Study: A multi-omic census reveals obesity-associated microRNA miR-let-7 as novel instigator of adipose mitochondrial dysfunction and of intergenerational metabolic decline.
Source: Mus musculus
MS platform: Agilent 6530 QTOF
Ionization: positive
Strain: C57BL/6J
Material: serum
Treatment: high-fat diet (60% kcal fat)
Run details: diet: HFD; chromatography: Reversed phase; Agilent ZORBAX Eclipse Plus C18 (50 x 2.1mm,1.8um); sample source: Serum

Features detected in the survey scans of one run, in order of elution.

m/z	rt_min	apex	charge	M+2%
454.222	1.97	7.0e2	-	-
136.057	1.97	3.1e3	-	-
504.258	1.98	2.2e3	1	-
349.109	1.98	8.3e2	-	-
193.099	1.99	9.1e2	-	-
364.120	1.99	9.0e2	-	-
251.063	2.00	1.8e3	-	-
123.053	2.00	8.4e2	-	-
252.633	2.00	9.1e2	-	-
113.035	2.01	1.8e3	-	-
213.979	2.01	9.4e2	-	-
142.960	2.01	8.4e2	-	-
428.079	2.01	2.5e3	-	-
117.054	2.01	1.1e3	-	-
314.133	2.02	1.5e3	-	-
154.081	2.02	1.1e3	-	-
317.133	2.02	9.0e2	-	-
151.035	2.03	9.5e2	-	-
174.121	2.03	8.2e2	-	-
130.526	2.03	7.5e2	-	-
154.971	2.04	1.0e3	-	-
110.010	2.04	9.4e2	-	-
195.995	2.04	7.5e2	-	-
171.991	2.04	7.2e2	-	-
223.070	2.04	1.9e3	-	-
136.053	2.05	2.3e3	-	-
142.958	2.05	8.4e2	-	-
130.967	2.05	7.2e2	-	-
186.075	2.06	1.6e3	-	-
174.955	2.06	8.0e2	-	-
183.087	2.06	7.1e2	-	-
198.000	2.06	7.9e2	-	-
185.042	2.07	1.1e3	-	-
162.109	2.07	1.0e3	-	-
90.509	2.07	9.9e2	-	-
146.069	2.07	7.0e2	-	-
87.044	2.07	2.0e3	-	-
105.054	2.07	9.3e2	-	-
163.059	2.07	7.8e2	-	-
233.060	2.08	2.8e3	-	-
313.041	2.08	2.5e3	-	-
127.039	2.08	2.2e3	-	-
329.009	2.08	2.1e3	-	-
335.025	2.08	1.4e3	-	-
113.962	2.08	1.3e3	-	-
299.058	2.08	1.2e3	-	-
247.047	2.08	9.4e2	-	-
59.055	2.08	8.3e2	-	-
223.990	2.08	8.2e2	-	-
593.134	2.08	7.8e2	-	-
140.960	2.08	7.2e2	-	-
200.000	2.08	2.4e3	-	-
149.018	2.08	2.2e3	-	-
274.126	2.08	1.8e3	-	-
241.027	2.08	1.5e3	-	-
216.045	2.08	1.2e3	-	-
130.046	2.08	1.2e3	-	-
445.081	2.08	8.8e2	-	-
419.313	2.08	8.7e2	-	-
203.972	2.08	7.1e2	-	-
149.021	2.09	2.0e3	-	-
189.009	2.09	1.1e3	-	-
262.013	2.09	8.2e2	-	-
289.069	2.10	1.7e3	-	-
311.051	2.10	1.5e3	-	-
241.152	2.10	9.6e2	-	-
134.103	2.10	8.1e2	-	-
306.081	2.11	3.6e3	-	-
136.048	2.11	2.5e3	-	-
191.024	2.11	1.3e3	-	-
322.053	2.11	1.2e3	-	-
174.035	2.11	7.0e2	-	-
243.095	2.12	3.3e3	-	-
574.160	2.12	1.1e3	-	-
511.176	2.12	1.1e3	-	-
443.128	2.13	3.2e3	1	-
167.012	2.13	1.2e3	-	-
127.041	2.13	8.7e2	-	-
215.139	2.13	2.1e3	-	-
159.025	2.13	2.1e3	-	-
408.150	2.14	3.8e3	1	-
537.169	2.14	2.5e3	1	-
369.014	2.14	1.4e3	-	-
308.045	2.14	1.0e3	-	-
195.995	2.14	9.8e2	-	-
367.151	2.14	8.2e2	-	-
924.019	2.14	1.5e3	-	-
353.037	2.14	7.3e2	-	-
404.128	2.15	3.1e3	-	-
575.129	2.15	1.9e3	-	-
116.070	2.15	1.3e3	-	-
142.961	2.16	1.0e3	-	-
146.074	2.16	8.4e2	-	-
389.131	2.16	7.9e2	-	-
180.988	2.16	7.5e2	-	-
154.967	2.17	1.1e3	-	-
142.957	2.17	1.0e3	-	-
224.128	2.17	1.0e3	-	-
234.135	2.17	1.5e3	-	-
293.069	2.17	7.4e2	-	-
